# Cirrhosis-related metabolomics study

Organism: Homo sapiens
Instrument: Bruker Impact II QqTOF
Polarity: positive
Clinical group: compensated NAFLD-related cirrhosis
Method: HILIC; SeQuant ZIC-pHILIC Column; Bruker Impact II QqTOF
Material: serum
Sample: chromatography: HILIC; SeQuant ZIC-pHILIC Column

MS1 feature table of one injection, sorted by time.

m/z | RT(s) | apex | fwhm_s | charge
666.002 | 1034 | 2.7e3 | 60 | -
104.992 | 1040 | 9.0e5 | 54 | -
418.988 | 1040 | 1.7e4 | 57 | 1
81.031 | 1040 | 1.5e4 | 66 | -
90.977 | 1040 | 4.8e3 | 63 | -
336.985 | 1040 | 3.8e3 | 57 | 1
582.995 | 1043 | 1.8e4 | 57 | 1
754.009 | 1043 | 1.0e4 | 45 | -
172.979 | 1043 | 9.9e3 | 54 | -
352.005 | 1046 | 1.2e4 | 39 | -
829.003 | 1046 | 1.2e4 | 51 | 1
795.011 | 1046 | 1.1e4 | 45 | -
918.014 | 1046 | 7.0e3 | 39 | 1
993.009 | 1046 | 4.6e3 | 51 | 1
1000.019 | 1046 | 4.6e3 | 39 | 2
748.003 | 1046 | 2.9e3 | 54 | -
105.996 | 1049 | 2.1e4 | 51 | -
638.013 | 1049 | 1.9e4 | 39 | 1
664.998 | 1049 | 1.6e4 | 57 | -
966.025 | 1049 | 1.1e4 | 33 | 2
925.526 | 1049 | 6.8e3 | 30 | 2
638.515 | 1049 | 6.8e3 | 39 | 2
911.005 | 1049 | 6.2e3 | 51 | -
795.512 | 1049 | 5.3e3 | 45 | 1
713.509 | 1049 | 3.9e3 | 51 | 1
918.518 | 1049 | 3.5e3 | 42 | 2
515.007 | 1052 | 3.6e5 | 39 | 1
433.004 | 1052 | 3.5e5 | 39 | 1
597.011 | 1052 | 2.0e5 | 39 | 1
679.014 | 1052 | 1.3e5 | 39 | 1
843.018 | 1052 | 7.0e4 | 33 | 1
925.022 | 1052 | 3.1e4 | 33 | 1
802.018 | 1052 | 2.7e4 | 33 | 1
500.992 | 1052 | 2.6e4 | 57 | 1
802.520 | 1052 | 1.2e4 | 33 | 1
713.009 | 1052 | 1.0e4 | 45 | -
836.012 | 1052 | 1.0e4 | 45 | 1
877.014 | 1052 | 9.2e3 | 42 | 1
679.516 | 1052 | 9.0e3 | 36 | 1
672.007 | 1052 | 6.9e3 | 48 | 1
